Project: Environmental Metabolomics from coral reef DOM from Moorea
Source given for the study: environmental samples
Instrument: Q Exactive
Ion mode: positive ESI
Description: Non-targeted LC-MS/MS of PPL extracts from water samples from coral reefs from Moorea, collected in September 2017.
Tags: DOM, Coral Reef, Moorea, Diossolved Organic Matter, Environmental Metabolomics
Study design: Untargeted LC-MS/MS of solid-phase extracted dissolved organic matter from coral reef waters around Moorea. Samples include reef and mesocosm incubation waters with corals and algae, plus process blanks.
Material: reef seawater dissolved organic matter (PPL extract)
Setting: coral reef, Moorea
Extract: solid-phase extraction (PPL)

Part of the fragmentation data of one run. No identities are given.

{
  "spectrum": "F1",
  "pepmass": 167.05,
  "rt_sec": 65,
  "m_z": [84.9600, 135.0208, 107.0258, 102.9705, 120.9810, 143.9971, 125.9864, 125.0712, 107.0857],
  "y": [100, 53, 45, 20, 8, 5, 3, 1, 1]
}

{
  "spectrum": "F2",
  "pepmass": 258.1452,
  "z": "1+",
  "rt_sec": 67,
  "m_z": [127.0868, 155.0818, 201.1236, 258.1461, 128.0706, 241.1181, 194.1623, 222.1574, 226.1195, 234.9541, 240.1684, 226.1809, 104.0707],
  "y": [100, 53, 22, 10, 6, 5, 4, 4, 3, 2, 1, 1, 1]
}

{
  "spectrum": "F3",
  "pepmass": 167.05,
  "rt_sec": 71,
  "m_z": [84.9599, 135.0207, 107.0258, 102.9704, 120.9810, 143.9971, 125.9864, 125.0711, 107.0857],
  "y": [100, 51, 42, 20, 7, 6, 3, 2, 1]
}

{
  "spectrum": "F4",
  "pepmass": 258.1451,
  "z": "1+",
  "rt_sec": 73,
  "m_z": [127.0867, 155.0817, 201.1235, 258.1457, 241.1188, 128.0706, 194.1618, 104.0707, 226.1192, 222.1577, 226.1807, 240.1682],
  "y": [100, 53, 22, 10, 5, 5, 3, 3, 3, 3, 2, 2]
}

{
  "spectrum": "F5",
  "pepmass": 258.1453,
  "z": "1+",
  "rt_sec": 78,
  "m_z": [127.0868, 155.0818, 201.1237, 258.1461, 194.1623, 128.0709, 241.1194, 222.1577, 240.1679, 234.9540, 226.1804, 216.9523, 226.1170, 125.0597],
  "y": [100, 55, 25, 12, 6, 5, 5, 4, 2, 2, 2, 1, 1, 1]
}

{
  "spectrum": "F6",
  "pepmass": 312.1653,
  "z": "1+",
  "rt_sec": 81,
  "m_z": [127.0393, 288.9267, 106.8883],
  "y": [100, 18, 10]
}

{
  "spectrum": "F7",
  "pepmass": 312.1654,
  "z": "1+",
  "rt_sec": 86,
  "m_z": [288.9286, 127.0392, 277.1456, 198.9606, 95.1062],
  "y": [100, 46, 23, 21, 18]
}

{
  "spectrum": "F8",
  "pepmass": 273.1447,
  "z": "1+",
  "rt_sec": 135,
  "m_z": [176.0920, 273.1448, 144.0656, 116.0710, 84.0445, 158.0811, 213.1239, 241.1189, 111.0442, 185.1320, 208.9548, 159.0658, 129.0184, 228.2329],
  "y": [100, 65, 26, 12, 9, 7, 6, 5, 2, 2, 2, 2, 2, 2]
}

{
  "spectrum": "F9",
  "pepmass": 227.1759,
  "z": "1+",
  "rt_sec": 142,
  "m_z": [227.1759, 100.1122, 209.1658, 96.0809, 114.0915, 107.0856, 113.1073, 153.0915, 121.1012, 83.0856, 95.0853, 97.0651, 93.0700, 203.9383],
  "y": [100, 27, 27, 17, 12, 4, 3, 3, 3, 2, 2, 2, 2, 1]
}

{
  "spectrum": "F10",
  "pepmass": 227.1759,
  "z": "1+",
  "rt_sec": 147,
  "m_z": [227.1758, 209.1656, 100.1122, 96.0809, 114.0915, 113.1074, 107.0856, 97.0649, 79.0545, 121.1012, 83.0856, 167.0701, 153.0912, 93.0698],
  "y": [100, 27, 19, 16, 11, 3, 2, 2, 2, 2, 2, 2, 2, 2]
}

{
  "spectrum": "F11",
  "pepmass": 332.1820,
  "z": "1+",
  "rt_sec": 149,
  "m_z": [197.1288, 130.0865, 201.1236, 215.1395, 98.0601, 183.1133, 225.1238, 90.0551, 229.1187, 170.1177, 219.0976, 116.0709, 175.1085, 314.1722],
  "y": [100, 77, 56, 55, 41, 37, 35, 30, 24, 20, 18, 17, 15, 12]
}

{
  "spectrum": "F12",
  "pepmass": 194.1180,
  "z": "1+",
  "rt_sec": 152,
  "m_z": [194.1179, 135.0442, 162.0917, 107.0492, 134.0965, 117.0548, 141.9702, 176.0705, 170.9736, 159.0652, 162.0555, 176.1076],
  "y": [100, 51, 22, 4, 4, 3, 2, 1, 1, 1, 1, 1]
}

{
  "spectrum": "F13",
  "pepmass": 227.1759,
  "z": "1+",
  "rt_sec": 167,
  "m_z": [100.1122, 227.1758, 209.1652, 83.0857, 139.0866, 151.0730, 117.1388],
  "y": [100, 38, 30, 4, 2, 1, 1]
}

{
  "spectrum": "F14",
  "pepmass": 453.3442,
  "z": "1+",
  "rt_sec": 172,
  "m_z": [227.1759, 100.1123, 209.1653, 83.0857],
  "y": [100, 44, 25, 1]
}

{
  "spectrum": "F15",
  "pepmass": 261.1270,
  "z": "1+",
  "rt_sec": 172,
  "m_z": [261.1288, 164.0742, 237.9094, 219.0186, 243.1397, 243.1141, 147.0480, 229.0980, 201.0909, 201.1266, 104.0706, 173.0130, 104.0530, 251.2821],
  "y": [100, 60, 18, 9, 7, 6, 6, 6, 6, 6, 5, 5, 5, 4]
}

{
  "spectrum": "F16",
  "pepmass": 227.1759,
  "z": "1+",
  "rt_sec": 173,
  "m_z": [100.1122, 227.1758, 209.1652, 83.0858, 139.0867, 117.1388],
  "y": [100, 44, 32, 4, 2, 2]
}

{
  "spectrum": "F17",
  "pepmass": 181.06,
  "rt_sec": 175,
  "m_z": [149.0365, 121.0415, 78.9946, 121.0844, 120.0810, 93.0102, 181.0622, 135.0806, 93.0699, 107.0858, 111.9684, 122.0682],
  "y": [100, 63, 29, 22, 6, 3, 2, 2, 2, 1, 1, 1]
}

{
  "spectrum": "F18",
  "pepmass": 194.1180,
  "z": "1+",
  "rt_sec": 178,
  "m_z": [194.1178, 135.0442, 107.0494, 180.0298, 176.1070, 152.0336, 176.0712, 117.0546, 149.0595, 141.9705, 152.0711],
  "y": [100, 57, 5, 3, 3, 2, 1, 1, 1, 1, 1]
}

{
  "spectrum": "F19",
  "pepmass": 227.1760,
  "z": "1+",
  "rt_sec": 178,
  "m_z": [100.1122, 227.1759, 209.1655, 83.0858, 117.1390, 139.0868, 150.0396, 107.0856, 181.0862],
  "y": [100, 45, 30, 4, 2, 2, 2, 1, 1]
}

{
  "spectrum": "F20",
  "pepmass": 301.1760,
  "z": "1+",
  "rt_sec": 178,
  "m_z": [170.1179, 301.1761, 213.1241, 140.0708, 82.0654, 168.0662, 283.1292, 98.0603, 110.0602, 101.0599, 116.0706],
  "y": [100, 22, 13, 10, 5, 4, 4, 3, 3, 2, 2]
}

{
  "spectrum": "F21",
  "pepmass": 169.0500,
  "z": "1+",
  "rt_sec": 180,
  "m_z": [141.0548, 169.0499, 126.0314, 111.0078, 109.0650, 123.0807, 81.0703, 95.0856, 109.0285, 151.0761, 123.0444, 128.0192, 86.9560, 95.0493],
  "y": [100, 82, 13, 6, 4, 3, 2, 2, 2, 2, 2, 2, 2, 2]
}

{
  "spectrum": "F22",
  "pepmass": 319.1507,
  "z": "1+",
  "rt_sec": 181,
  "m_z": [301.1394, 98.0602, 144.0657, 84.0447, 241.1186, 116.0708, 255.0980, 269.1136, 176.0921, 195.0771, 142.0502, 129.0184, 227.1040, 287.1244],
  "y": [100, 99, 50, 47, 38, 25, 23, 22, 18, 11, 10, 10, 9, 8]
}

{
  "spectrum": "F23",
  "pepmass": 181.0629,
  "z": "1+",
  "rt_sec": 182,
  "m_z": [149.0366, 121.0416, 78.9947, 93.0102, 181.0626],
  "y": [100, 63, 28, 2, 2]
}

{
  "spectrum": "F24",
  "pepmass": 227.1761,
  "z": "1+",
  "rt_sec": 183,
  "m_z": [100.1123, 227.1760, 209.1660, 83.0858, 181.0869, 167.0704, 209.0815, 109.1014, 139.0757, 153.0917, 107.0859, 209.0080, 135.0804, 163.1480],
  "y": [100, 46, 33, 5, 3, 3, 3, 3, 3, 2, 2, 2, 2, 2]
}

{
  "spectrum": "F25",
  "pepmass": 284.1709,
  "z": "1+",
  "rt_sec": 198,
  "m_z": [117.0548, 267.1442, 89.0599, 133.0861, 161.0812, 87.0443, 121.0861, 207.1231, 103.0391, 131.0706, 235.1174, 179.0916],
  "y": [100, 20, 17, 16, 6, 2, 2, 2, 2, 2, 1, 1]
}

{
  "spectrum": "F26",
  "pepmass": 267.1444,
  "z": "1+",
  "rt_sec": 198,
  "m_z": [117.0548, 89.0599, 133.0862, 231.1506, 87.0444, 161.0813, 103.0391, 131.0703, 249.1590, 121.0862, 207.1025, 149.0962],
  "y": [100, 19, 11, 4, 3, 2, 2, 2, 2, 2, 2, 2]
}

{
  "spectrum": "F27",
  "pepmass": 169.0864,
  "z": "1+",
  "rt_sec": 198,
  "m_z": [111.0442, 169.0863, 109.0650, 109.0286, 141.0548, 123.0806, 151.0756, 81.0338, 95.0493, 151.0395, 81.0700, 97.0285, 126.0316, 83.0495],
  "y": [100, 66, 27, 25, 15, 12, 10, 9, 9, 7, 6, 5, 5, 4]
}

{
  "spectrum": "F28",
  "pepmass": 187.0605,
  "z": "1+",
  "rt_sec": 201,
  "m_z": [159.0655, 113.0235, 99.0442, 127.0392, 75.0444, 85.0286, 88.0217, 131.0704, 141.0547, 163.9404, 169.0497, 111.0441, 105.9351, 90.9481],
  "y": [100, 27, 13, 11, 9, 8, 7, 6, 4, 3, 3, 3, 2, 2]
}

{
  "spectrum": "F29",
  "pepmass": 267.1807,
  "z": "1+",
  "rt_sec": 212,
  "m_z": [89.0599, 133.0862, 99.0807, 267.1810, 151.0972, 81.0702, 249.1691, 87.0443, 189.0914, 147.0806, 95.0856, 207.0654, 161.0965, 179.1070],
  "y": [100, 77, 47, 40, 26, 14, 9, 7, 7, 4, 4, 3, 3, 3]
}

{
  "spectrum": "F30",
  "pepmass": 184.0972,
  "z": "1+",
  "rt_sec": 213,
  "m_z": [110.0603, 184.0972, 152.0709, 124.0760, 96.0810, 134.0603, 106.0656, 166.0861, 142.0502, 156.1022, 107.0494, 79.0545, 81.0701, 109.0650],
  "y": [100, 74, 64, 53, 7, 7, 6, 5, 5, 4, 4, 3, 3, 2]
}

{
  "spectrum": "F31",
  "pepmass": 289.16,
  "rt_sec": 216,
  "m_z": [257.1289, 289.1574, 176.0922, 229.1342, 86.0968, 163.0733, 144.0659, 242.1051, 214.1103, 116.0709, 195.0990, 271.1087, 158.0825, 84.0456],
  "y": [100, 30, 14, 11, 7, 5, 5, 3, 3, 3, 2, 2, 2, 2]
}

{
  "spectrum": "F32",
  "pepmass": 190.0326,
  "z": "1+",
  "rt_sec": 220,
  "m_z": [137.0058, 190.0325, 162.0375, 109.0109, 135.0266, 135.9981, 172.0219, 163.0218, 162.0008, 155.0701, 155.1069, 130.0654, 149.0237, 127.0760],
  "y": [100, 41, 29, 22, 10, 9, 7, 5, 4, 4, 4, 3, 2, 2]
}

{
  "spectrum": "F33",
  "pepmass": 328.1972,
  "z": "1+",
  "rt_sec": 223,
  "m_z": [117.0548, 89.0599, 133.0861, 311.1703, 161.0812, 177.1125, 87.0442, 131.0704, 103.0392, 267.1429],
  "y": [100, 26, 15, 13, 7, 5, 2, 2, 2, 1]
}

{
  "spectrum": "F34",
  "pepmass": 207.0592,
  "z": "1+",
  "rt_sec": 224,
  "m_z": [190.0324, 137.0058, 162.0375, 172.0218, 109.0108, 135.0265, 163.0215],
  "y": [100, 29, 14, 3, 2, 2, 1]
}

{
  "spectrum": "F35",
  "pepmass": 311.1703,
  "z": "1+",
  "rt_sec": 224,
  "m_z": [117.0548, 89.0599, 133.0861, 87.0444, 161.0815, 177.1127, 103.0392, 247.0972, 293.1041, 173.0965, 205.0863, 249.1080, 265.1059, 219.1011],
  "y": [100, 30, 12, 4, 3, 3, 3, 2, 2, 1, 1, 1, 1, 1]
}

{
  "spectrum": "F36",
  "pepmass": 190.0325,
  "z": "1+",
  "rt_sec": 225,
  "m_z": [137.0058, 190.0324, 162.0374, 109.0108, 135.0264, 172.0218, 135.9978, 149.0237, 163.0217, 130.0657, 91.0542, 162.0013, 129.0913, 105.0699],
  "y": [100, 45, 35, 20, 9, 8, 7, 6, 4, 4, 2, 2, 2, 1]
}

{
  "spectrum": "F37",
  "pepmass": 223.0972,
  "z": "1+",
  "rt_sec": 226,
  "m_z": [223.0968, 163.0756, 111.0443, 205.0862, 191.0704, 135.0807, 153.0912, 195.1019, 177.0914, 136.0884, 149.0236, 121.0649, 145.0648, 113.0599],
  "y": [100, 30, 30, 23, 21, 21, 20, 16, 14, 11, 11, 8, 8, 7]
}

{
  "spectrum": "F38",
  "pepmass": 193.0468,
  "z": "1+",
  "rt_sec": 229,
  "m_z": [88.0217, 122.0094, 176.0201],
  "y": [100, 67, 19]
}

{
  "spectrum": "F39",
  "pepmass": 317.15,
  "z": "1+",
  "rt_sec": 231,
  "m_z": [138.0915, 162.0552, 317.1508, 257.1290, 155.0946, 156.1022, 285.1232, 154.0864, 156.0658, 140.0709, 299.1371, 168.0654, 200.0921, 151.0755],
  "y": [100, 83, 68, 49, 39, 23, 22, 17, 15, 14, 13, 6, 5, 5]
}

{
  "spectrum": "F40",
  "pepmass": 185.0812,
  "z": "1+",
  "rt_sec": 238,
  "m_z": [153.0549, 125.0599, 84.9599, 97.0650, 103.0868, 185.0815, 83.0494, 143.9970, 102.9704, 162.0075, 111.0442, 120.9809],
  "y": [100, 37, 14, 10, 7, 3, 3, 3, 2, 2, 2, 1]
}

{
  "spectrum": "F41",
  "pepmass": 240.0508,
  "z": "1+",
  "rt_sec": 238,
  "m_z": [184.0244, 226.0352, 240.0506, 148.0032, 208.0602, 166.0138],
  "y": [100, 45, 38, 6, 3, 2]
}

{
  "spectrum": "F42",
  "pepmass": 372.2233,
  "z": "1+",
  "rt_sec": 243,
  "m_z": [117.0548, 89.0599, 133.0862, 355.1969, 161.0812, 177.1125, 87.0443, 103.0391, 249.1334, 131.0703],
  "y": [100, 30, 22, 10, 10, 6, 3, 2, 1, 1]
}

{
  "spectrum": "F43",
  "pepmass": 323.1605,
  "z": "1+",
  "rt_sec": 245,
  "m_z": [144.0658, 121.0650, 204.1025, 263.1397, 84.0446, 138.0917, 186.0764, 221.1309, 291.1338, 203.1193, 249.1236, 264.1237, 126.0552, 305.1035],
  "y": [100, 74, 51, 34, 21, 20, 13, 8, 8, 7, 6, 5, 4, 4]
}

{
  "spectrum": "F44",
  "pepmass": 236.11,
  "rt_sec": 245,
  "m_z": [159.0656, 204.1024, 218.0818, 176.1071, 117.0547, 161.0838, 222.0766],
  "y": [100, 67, 7, 5, 4, 4, 3]
}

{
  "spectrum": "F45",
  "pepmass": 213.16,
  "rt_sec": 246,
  "m_z": [195.1495, 99.0918, 82.0654, 120.0640, 119.0606, 94.0653, 196.0956, 95.0686, 153.0550, 97.0650, 125.0604, 213.1604, 125.0702, 88.0759],
  "y": [100, 84, 72, 37, 32, 29, 26, 22, 14, 7, 6, 6, 6, 5]
}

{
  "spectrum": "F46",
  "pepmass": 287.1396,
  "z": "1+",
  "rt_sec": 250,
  "m_z": [270.1129, 287.1392, 198.1282, 224.1075, 252.1024, 242.1183, 243.1499, 226.1237, 198.0917, 183.1046, 269.1288, 241.1343, 211.1000, 226.0901],
  "y": [100, 52, 33, 29, 23, 19, 19, 17, 8, 8, 8, 7, 6, 4]
}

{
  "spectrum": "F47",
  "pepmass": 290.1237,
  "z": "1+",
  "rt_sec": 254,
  "m_z": [115.0392, 166.0502, 138.0552, 198.0763, 116.0707, 230.1028, 258.0974, 87.0443, 226.0715, 159.0655, 144.0657, 176.0919, 98.0602, 84.0447],
  "y": [100, 29, 22, 21, 20, 15, 14, 13, 9, 8, 8, 6, 5, 5]
}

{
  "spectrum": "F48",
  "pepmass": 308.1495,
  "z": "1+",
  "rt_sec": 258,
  "m_z": [290.1388, 308.1492, 230.1181, 276.1234, 262.1437, 285.0703, 258.1126, 216.1019, 244.0962, 202.1225, 248.1293, 139.0759, 167.0705, 188.1080],
  "y": [100, 73, 26, 14, 11, 8, 7, 6, 5, 3, 2, 2, 1, 1]
}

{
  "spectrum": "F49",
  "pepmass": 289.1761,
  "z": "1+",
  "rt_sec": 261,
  "m_z": [271.1656, 211.1446, 98.0602, 197.1288, 86.0967, 84.0447, 146.1178, 257.1502, 116.0708, 225.1246, 165.0899, 141.0658, 239.1408, 173.0966],
  "y": [100, 64, 50, 34, 29, 24, 24, 13, 12, 8, 4, 3, 2, 2]
}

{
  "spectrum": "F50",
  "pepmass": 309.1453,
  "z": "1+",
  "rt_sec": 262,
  "m_z": [120.0810, 180.1022, 102.0552, 249.1244, 200.0710, 291.1418, 175.0874, 260.0927, 235.1093, 130.0653, 277.1216, 91.0545, 121.0652, 131.0494],
  "y": [100, 89, 39, 38, 22, 20, 17, 14, 12, 10, 9, 6, 5, 5]
}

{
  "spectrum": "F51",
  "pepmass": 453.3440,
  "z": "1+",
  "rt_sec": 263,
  "m_z": [453.3442, 435.3336, 322.2492, 209.1652, 114.0915, 96.0809, 226.1919, 228.1597, 113.1074, 340.2603, 227.1758, 339.2758, 208.1806, 321.2646],
  "y": [100, 74, 39, 37, 32, 12, 10, 10, 8, 5, 5, 4, 3, 3]
}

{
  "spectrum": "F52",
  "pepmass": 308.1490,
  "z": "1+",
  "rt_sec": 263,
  "m_z": [308.1491, 290.1386, 276.1234, 230.1174, 285.0705, 262.1436, 290.1059, 258.1128, 244.0607, 262.1081, 123.0800, 248.1278, 276.0907, 189.9515],
  "y": [100, 75, 35, 22, 12, 9, 5, 3, 3, 3, 2, 2, 2, 2]
}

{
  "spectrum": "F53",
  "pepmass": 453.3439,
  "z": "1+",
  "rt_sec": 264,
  "m_z": [453.3444, 435.3341, 322.2494, 209.1653, 114.0916, 96.0810, 228.1594, 226.1922, 113.1075, 227.1762, 340.2597, 339.2755, 86.0964, 321.2638],
  "y": [100, 80, 32, 30, 29, 11, 10, 10, 6, 5, 4, 2, 2, 2]
}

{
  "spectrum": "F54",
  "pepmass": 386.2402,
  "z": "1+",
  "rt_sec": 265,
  "m_z": [99.0442, 87.0443, 89.0599, 131.0705, 133.0862, 117.0547, 369.2134, 161.0812, 175.0968, 177.1121, 337.1865, 351.1450, 205.1072, 249.1334],
  "y": [100, 45, 25, 22, 18, 11, 7, 6, 5, 3, 2, 2, 2, 2]
}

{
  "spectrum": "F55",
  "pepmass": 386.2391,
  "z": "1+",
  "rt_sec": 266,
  "m_z": [99.0442, 87.0443, 89.0599, 131.0705, 133.0862, 117.0548, 369.2122, 161.0812, 175.0969, 177.1125, 337.1872, 333.1350, 351.1451, 205.1073],
  "y": [100, 40, 24, 22, 15, 11, 8, 6, 6, 4, 3, 2, 2, 2]
}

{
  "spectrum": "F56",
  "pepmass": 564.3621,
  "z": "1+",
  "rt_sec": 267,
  "m_z": [89.0599, 133.0862, 177.1131, 429.2139, 87.0443, 86.0966, 136.0757, 188.0708, 86.0601, 547.3327, 223.1084, 205.0981, 447.2234, 160.0761],
  "y": [100, 67, 18, 14, 10, 9, 7, 7, 7, 6, 6, 5, 5, 5]
}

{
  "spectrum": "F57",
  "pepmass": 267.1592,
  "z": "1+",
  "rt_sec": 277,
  "m_z": [267.1594, 246.1492, 237.1440, 228.1388, 166.0991, 133.1011, 165.0908, 161.0962, 231.1385, 119.0858, 179.1070, 249.1488, 123.0805, 247.1517],
  "y": [100, 37, 14, 6, 2, 2, 2, 2, 1, 1, 1, 1, 1, 1]
}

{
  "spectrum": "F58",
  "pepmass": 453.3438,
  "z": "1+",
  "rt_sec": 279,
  "m_z": [453.3442, 435.3335, 209.1651, 100.1122, 210.1491, 226.1917, 336.2282, 182.1541, 326.2803, 139.0867, 128.0707, 83.0857, 228.1597, 111.0441],
  "y": [100, 35, 30, 30, 26, 11, 10, 9, 5, 4, 3, 3, 3, 2]
}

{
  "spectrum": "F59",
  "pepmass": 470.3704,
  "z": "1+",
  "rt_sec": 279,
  "m_z": [453.3440, 435.3335, 209.1651, 210.1490, 100.1121, 226.1916, 336.2283, 182.1541, 326.2802, 139.0867, 228.1596, 128.0706, 417.3228, 227.1756],
  "y": [100, 28, 21, 17, 16, 8, 7, 5, 4, 2, 2, 2, 1, 1]
}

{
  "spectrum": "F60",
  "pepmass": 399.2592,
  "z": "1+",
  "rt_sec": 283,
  "m_z": [133.0861, 89.0599, 99.0806, 143.1069, 81.0702, 87.0443, 151.0968, 399.2605, 231.1600, 249.1700, 187.1331, 83.0857, 107.0704, 381.2475],
  "y": [100, 80, 38, 23, 17, 17, 11, 11, 8, 6, 5, 4, 4, 2]
}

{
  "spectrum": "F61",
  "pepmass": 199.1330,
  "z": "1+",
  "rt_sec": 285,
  "m_z": [85.0650, 151.1120, 199.1331, 97.0650, 107.0857, 109.0650, 81.0701, 93.0700, 153.1276, 111.0806, 95.0856, 139.1119, 79.0545, 115.0755],
  "y": [100, 88, 63, 44, 32, 31, 27, 22, 18, 18, 18, 16, 15, 15]
}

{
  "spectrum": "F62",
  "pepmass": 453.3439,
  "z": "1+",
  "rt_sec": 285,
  "m_z": [453.3443, 435.3336, 209.1652, 100.1122, 210.1492, 226.1918, 336.2285, 182.1542, 326.2803, 139.0867, 128.0707, 83.0858, 111.0444, 228.1597],
  "y": [100, 33, 29, 28, 24, 10, 9, 9, 5, 4, 3, 2, 2, 2]
}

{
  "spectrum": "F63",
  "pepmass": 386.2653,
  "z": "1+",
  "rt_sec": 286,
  "m_z": [210.1493, 182.1544, 250.1554, 369.2396, 337.2128, 386.2696, 100.1122, 242.1753, 128.0707, 228.1595, 89.0599, 259.2018, 227.1759, 111.0443],
  "y": [100, 27, 25, 25, 24, 19, 18, 17, 13, 12, 10, 10, 9, 8]
}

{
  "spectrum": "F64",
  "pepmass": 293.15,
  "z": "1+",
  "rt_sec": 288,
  "m_z": [188.1073, 105.0701, 122.0966, 130.0501, 233.1289, 205.1340, 84.0446, 234.1129, 187.1234, 247.1446, 251.1394, 293.1499, 172.0607, 275.1394],
  "y": [100, 75, 66, 63, 32, 27, 20, 18, 14, 14, 13, 11, 10, 8]
}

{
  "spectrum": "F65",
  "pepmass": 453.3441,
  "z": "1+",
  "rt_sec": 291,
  "m_z": [453.3444, 435.3338, 209.1653, 100.1122, 210.1492, 226.1918, 336.2285, 182.1541, 326.2803, 139.0868, 128.0708, 83.0858, 228.1603, 127.0866],
  "y": [100, 31, 27, 26, 23, 10, 9, 7, 5, 3, 3, 2, 2, 2]
}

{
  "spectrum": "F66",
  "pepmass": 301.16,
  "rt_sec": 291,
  "m_z": [163.0730, 177.0887, 142.1229, 225.1100, 195.0995, 165.0887, 269.1859, 239.1255, 100.1122, 159.1495, 207.0991, 210.1493, 209.1146, 191.0704],
  "y": [100, 11, 11, 9, 8, 7, 7, 5, 5, 3, 2, 2, 2, 1]
}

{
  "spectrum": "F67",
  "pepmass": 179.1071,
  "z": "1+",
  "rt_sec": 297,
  "m_z": [179.1064, 133.1014, 105.0700, 119.0858, 161.0965, 91.0544, 151.0754, 107.0856, 161.0600, 133.0653, 93.0699, 137.0966, 119.0494, 81.0703],
  "y": [100, 49, 33, 33, 31, 27, 27, 25, 25, 22, 12, 10, 9, 9]
}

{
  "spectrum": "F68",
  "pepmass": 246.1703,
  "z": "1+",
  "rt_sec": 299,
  "m_z": [100.0759, 115.0756, 132.1021, 228.1595, 133.1015, 246.1689, 144.0659, 196.1337, 179.1068, 151.1119, 158.0818, 82.0654, 161.0966, 169.0860],
  "y": [100, 16, 11, 10, 10, 9, 7, 7, 6, 4, 4, 4, 3, 3]
}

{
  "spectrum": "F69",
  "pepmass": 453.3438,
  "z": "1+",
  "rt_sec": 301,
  "m_z": [453.3445, 435.3340, 209.1653, 100.1123, 210.1493, 226.1920, 336.2291, 182.1543, 326.2815, 139.0866, 83.0857, 128.0709, 111.0442, 417.3226],
  "y": [100, 33, 28, 28, 25, 10, 9, 8, 5, 4, 3, 2, 2, 2]
}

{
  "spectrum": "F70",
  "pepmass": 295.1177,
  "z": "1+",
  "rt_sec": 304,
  "m_z": [149.0237, 295.1153, 89.0599, 207.0657, 161.0600, 189.0544, 161.0964, 245.0924, 235.0603, 277.1443, 203.1068, 217.0860, 133.1014, 263.0925],
  "y": [100, 57, 36, 29, 19, 18, 8, 8, 8, 8, 7, 7, 7, 6]
}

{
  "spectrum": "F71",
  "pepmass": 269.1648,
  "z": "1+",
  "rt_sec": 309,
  "m_z": [252.1386, 105.0701, 148.0759, 122.0964, 89.0600, 237.1491, 181.0869, 251.1272, 191.1070, 121.1009, 191.0705, 177.0912, 131.0493, 149.0960],
  "y": [100, 29, 11, 6, 5, 3, 3, 2, 2, 2, 2, 2, 2, 1]
}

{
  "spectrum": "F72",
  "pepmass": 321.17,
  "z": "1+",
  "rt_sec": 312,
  "m_z": [321.1716, 271.1335, 243.1393, 303.1598, 229.1225, 225.1279, 257.1543, 285.1487, 303.1237, 99.0443, 133.1013, 201.0918, 173.0966, 197.1331],
  "y": [100, 73, 59, 57, 55, 47, 43, 41, 40, 40, 34, 33, 32, 31]
}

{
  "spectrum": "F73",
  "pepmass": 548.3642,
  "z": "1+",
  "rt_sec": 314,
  "m_z": [89.0599, 133.0861, 99.0806, 143.1069, 531.3382, 177.1124, 187.1331, 87.0443, 81.0701, 283.1749, 239.1490, 249.1698, 131.0704, 107.0704],
  "y": [100, 72, 39, 24, 23, 21, 21, 18, 17, 7, 6, 5, 4, 4]
}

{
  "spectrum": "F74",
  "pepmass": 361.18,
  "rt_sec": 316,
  "m_z": [361.1807, 343.1534, 129.0184, 185.0814, 325.1422, 185.0962, 315.1591, 255.1391, 297.1480, 315.1229, 139.0028, 173.0976, 153.0561, 283.1350],
  "y": [100, 61, 53, 26, 3, 3, 3, 3, 3, 3, 3, 3, 2, 2]
}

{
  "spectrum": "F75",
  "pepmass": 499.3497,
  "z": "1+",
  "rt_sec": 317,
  "m_z": [210.1493, 499.3501, 114.0916, 482.3234, 224.1286, 256.1546, 337.2137, 129.0913, 182.1545, 206.1184, 100.1122, 372.2862, 96.0809, 244.2023],
  "y": [100, 76, 54, 40, 34, 32, 31, 30, 23, 22, 22, 22, 21, 20]
}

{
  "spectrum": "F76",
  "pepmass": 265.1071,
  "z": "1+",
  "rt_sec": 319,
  "m_z": [149.0237, 207.0656, 265.1073, 161.0601, 189.0548, 143.0492, 247.1333, 205.1231, 219.1387, 187.1119, 159.1172, 173.0964, 247.0611, 159.0807],
  "y": [100, 29, 25, 5, 5, 3, 2, 2, 2, 1, 1, 1, 1, 1]
}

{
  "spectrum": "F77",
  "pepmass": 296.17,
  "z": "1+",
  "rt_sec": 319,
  "m_z": [101.0599, 117.0548, 161.0811, 247.1184],
  "y": [100, 58, 14, 2]
}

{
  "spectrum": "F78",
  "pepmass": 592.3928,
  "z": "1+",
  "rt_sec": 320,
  "m_z": [89.0598, 133.0861, 99.0806, 177.1124, 575.3646, 87.0442, 143.1069, 81.0701, 283.1750, 131.0704, 195.1228, 231.1594, 327.2014, 113.0962],
  "y": [100, 71, 24, 20, 16, 14, 6, 6, 5, 4, 4, 4, 3, 3]
}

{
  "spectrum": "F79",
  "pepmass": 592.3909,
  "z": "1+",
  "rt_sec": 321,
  "m_z": [89.0599, 133.0861, 99.0806, 177.1124, 575.3648, 87.0443, 143.1069, 81.0701, 283.1752, 195.1230, 131.0704, 239.1492, 231.1595, 113.0962],
  "y": [100, 73, 23, 21, 18, 14, 6, 6, 5, 4, 4, 4, 4, 3]
}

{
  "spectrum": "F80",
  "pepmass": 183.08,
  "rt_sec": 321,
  "m_z": [98.9843, 127.0156, 155.0470, 113.9639, 183.0786, 123.0806, 123.0442, 131.9743, 165.0551, 141.9588, 159.9695, 151.0753, 116.9947, 109.0654],
  "y": [100, 38, 13, 4, 2, 2, 2, 2, 2, 1, 1, 1, 1, 1]
}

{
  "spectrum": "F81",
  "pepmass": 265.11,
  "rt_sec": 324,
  "m_z": [149.0236, 207.0655, 265.1071, 189.0550, 161.0600, 247.1327, 205.1229, 187.0390, 205.0865],
  "y": [100, 37, 16, 4, 4, 2, 1, 1, 1]
}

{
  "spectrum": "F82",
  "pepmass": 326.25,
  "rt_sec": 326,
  "m_z": [117.0912, 309.2270, 175.1332, 193.1438, 233.1749, 115.0755, 99.0806, 127.0757, 251.1839, 101.0961, 309.1350, 291.1236, 135.1014, 294.1357],
  "y": [100, 41, 34, 6, 6, 5, 4, 4, 3, 3, 2, 2, 1, 1]
}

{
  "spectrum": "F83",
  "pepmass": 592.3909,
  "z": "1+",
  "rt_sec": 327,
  "m_z": [133.0861, 89.0599, 99.0805, 177.1125, 231.1596, 87.0442, 575.3640, 143.1073, 81.0701, 187.1334, 86.0965, 195.1227, 151.0968, 239.1490],
  "y": [100, 96, 20, 18, 13, 13, 12, 11, 8, 7, 5, 5, 5, 3]
}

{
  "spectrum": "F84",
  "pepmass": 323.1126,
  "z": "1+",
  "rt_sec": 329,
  "m_z": [97.0286, 157.0499, 129.0548, 203.0549, 185.0449, 323.1114, 165.0551, 125.0236, 121.0650, 263.0921, 111.0443, 143.0337, 229.0701, 305.1391],
  "y": [100, 63, 38, 19, 14, 11, 9, 9, 7, 6, 5, 5, 4, 4]
}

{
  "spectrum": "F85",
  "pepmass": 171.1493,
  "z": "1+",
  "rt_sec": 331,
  "m_z": [171.1492, 89.0710, 83.0857],
  "y": [100, 78, 13]
}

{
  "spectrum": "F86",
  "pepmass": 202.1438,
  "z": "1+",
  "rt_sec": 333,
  "m_z": [170.1176, 125.0962, 97.1012, 107.0856, 135.0805, 153.0911, 142.1228, 83.0857, 124.1122, 152.1071, 79.0544, 184.1696, 93.0699, 171.1016],
  "y": [100, 50, 34, 30, 25, 21, 14, 10, 9, 8, 7, 5, 4, 3]
}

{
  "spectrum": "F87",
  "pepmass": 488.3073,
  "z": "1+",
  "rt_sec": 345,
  "m_z": [117.0548, 89.0599, 133.0862, 99.0806, 471.2808, 143.1070, 81.0702, 177.1125, 87.0442, 239.1492, 187.1333, 161.0813, 135.0655, 223.1184],
  "y": [100, 54, 40, 32, 17, 16, 10, 10, 9, 8, 6, 5, 4, 3]
}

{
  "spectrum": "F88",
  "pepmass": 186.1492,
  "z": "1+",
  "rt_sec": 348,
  "m_z": [186.1492, 137.0963, 109.1014, 95.0857, 119.0858, 154.1229, 91.0544, 93.0701, 134.0967, 136.1124, 81.0702, 126.0554, 112.1122, 95.0491],
  "y": [100, 98, 82, 79, 55, 37, 25, 23, 15, 9, 7, 7, 5, 5]
}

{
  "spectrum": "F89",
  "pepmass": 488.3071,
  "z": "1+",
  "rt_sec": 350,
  "m_z": [89.0599, 117.0548, 133.0862, 99.0806, 143.1069, 81.0702, 187.1333, 177.1124, 87.0443, 471.2809, 171.1018, 195.1229, 113.0963, 231.1601],
  "y": [100, 73, 59, 40, 37, 31, 21, 21, 19, 15, 13, 8, 7, 5]
}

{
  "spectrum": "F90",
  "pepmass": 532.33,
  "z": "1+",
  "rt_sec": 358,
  "m_z": [117.0548, 89.0599, 133.0861, 99.0806, 143.1070, 187.1332, 177.1125, 81.0702, 87.0443, 515.3069, 195.1233, 161.0809, 135.0655, 107.0708],
  "y": [100, 77, 41, 35, 28, 20, 19, 17, 16, 9, 5, 5, 4, 3]
}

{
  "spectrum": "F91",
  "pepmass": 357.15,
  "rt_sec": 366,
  "m_z": [209.0789, 254.2119, 198.0502, 121.0625, 225.1099, 125.0211, 111.0054, 207.0997, 149.0576, 269.0993, 181.0841, 166.0605, 154.0604, 167.0686],
  "y": [100, 22, 21, 20, 20, 18, 17, 16, 12, 10, 10, 9, 8, 6]
}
